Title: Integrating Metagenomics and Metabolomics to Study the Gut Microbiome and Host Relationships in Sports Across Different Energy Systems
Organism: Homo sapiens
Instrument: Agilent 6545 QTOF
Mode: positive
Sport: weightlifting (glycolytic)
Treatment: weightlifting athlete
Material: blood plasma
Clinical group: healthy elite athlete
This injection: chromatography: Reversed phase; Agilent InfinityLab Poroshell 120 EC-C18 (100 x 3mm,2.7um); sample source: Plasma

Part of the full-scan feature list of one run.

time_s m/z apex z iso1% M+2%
1132 365.790 1.2e3 - - -
1133 71.949 4.0e3 - - -
1134 451.789 3.7e3 - - -
1134 597.643 1.4e3 - - -
1134 122.054 1.3e3 - - -
1135 96.938 2.4e3 - - -
1135 319.793 1.3e3 - - -
1135 294.792 1.2e3 - - -
1137 100.953 3.2e3 - - -
1137 379.784 1.7e3 - - -
1138 318.792 7.6e3 1 18 -
1138 424.831 2.6e3 - - -
1138 406.791 2.3e3 - - -
1138 105.946 2.1e3 - - -
1138 175.870 1.1e3 - - -
1139 471.794 1.8e3 - - -
1140 71.940 7.3e3 - - -
1140 235.870 4.2e3 - - -
1140 98.951 2.1e3 - - -
1141 67.935 2.8e3 - - -
1141 107.950 2.1e3 - - -
1141 205.859 1.5e3 - - -
1142 363.789 7.8e3 - - -
1142 480.716 2.2e3 1 29 -
1143 100.957 3.6e3 - - -
1143 160.862 1.8e3 - - -
1143 128.972 1.1e3 - - -
1144 128.951 7.6e3 - - -
1144 79.006 1.3e3 - - -
1144 470.811 1.1e3 - - -
1145 316.796 1.9e3 - - -
1146 117.935 5.7e3 - - -
1146 96.961 2.4e3 - - -
1146 671.643 1.2e3 - - -
1147 74.953 2.3e3 - - -
1147 324.801 1.2e3 - - -
1148 361.793 2.6e3 - - -
1148 334.836 2.1e3 - - -
1149 100.932 3.1e3 - - -
1149 83.930 1.7e3 - - -
1149 125.928 1.4e3 - - -
1150 195.875 1.6e3 - - -
1151 118.943 4.8e3 - - -
1152 102.013 1.5e3 - - -
1154 89.950 2.2e3 - - -
1157 224.128 2.4e3 - - -
1157 114.935 1.2e3 - - -
1158 69.934 2.9e3 - - -
1158 435.719 1.5e3 - - -
1158 95.952 1.1e3 - - -
1159 88.942 3.0e3 - - -
1159 105.946 2.9e3 - - -
1159 141.958 1.5e3 - - -
1159 113.975 1.5e3 - - -
1159 121.061 1.2e3 - - -
1160 130.966 4.0e3 - - -
1160 230.889 1.5e3 - - -
1162 99.967 7.9e3 - - -
1162 177.865 4.1e3 - - -
1162 334.787 1.3e3 - - -
1163 162.877 4.1e3 - - -
1163 97.933 2.5e3 - - -
1163 251.810 2.2e3 - - -
1163 480.765 2.1e3 - - -
1163 189.865 1.6e3 - - -
1164 143.859 2.3e3 - - -
1164 73.969 2.0e3 - - -
1164 307.800 1.4e3 - - -
1165 115.943 3.6e3 - - -
1165 122.964 2.2e3 - - -
1165 97.970 1.3e3 - - -
1166 172.862 7.9e3 - - -
1166 81.963 1.7e3 - - -
1166 83.941 1.5e3 - - -
1166 88.982 1.3e3 - - -
1166 507.723 1.3e3 - - -
1166 88.969 1.3e3 - - -
1166 168.925 1.3e3 - - -
1167 179.880 7.4e3 - - -
1167 56.942 4.5e3 - - -
1167 100.956 3.9e3 - - -
1167 79.942 2.7e3 - - -
1167 70.951 2.1e3 - - -
1167 178.922 1.7e3 - - -
1167 111.968 1.7e3 - - -
1167 74.936 1.6e3 - - -
1167 284.807 1.4e3 - - -
1167 296.807 1.4e3 - - -
1168 109.944 2.0e3 - - -
1168 217.860 1.7e3 - - -
1168 207.875 1.6e3 - - -
1168 174.900 1.2e3 - - -
1169 208.883 5.1e3 - - -
1169 112.956 3.3e3 - - -
1169 196.883 3.1e3 - - -
1169 103.940 2.8e3 - - -
1169 82.939 2.0e3 - - -
1169 190.885 1.7e3 - - -
1169 159.875 1.2e3 - - -
1170 206.917 3.8e3 - - -
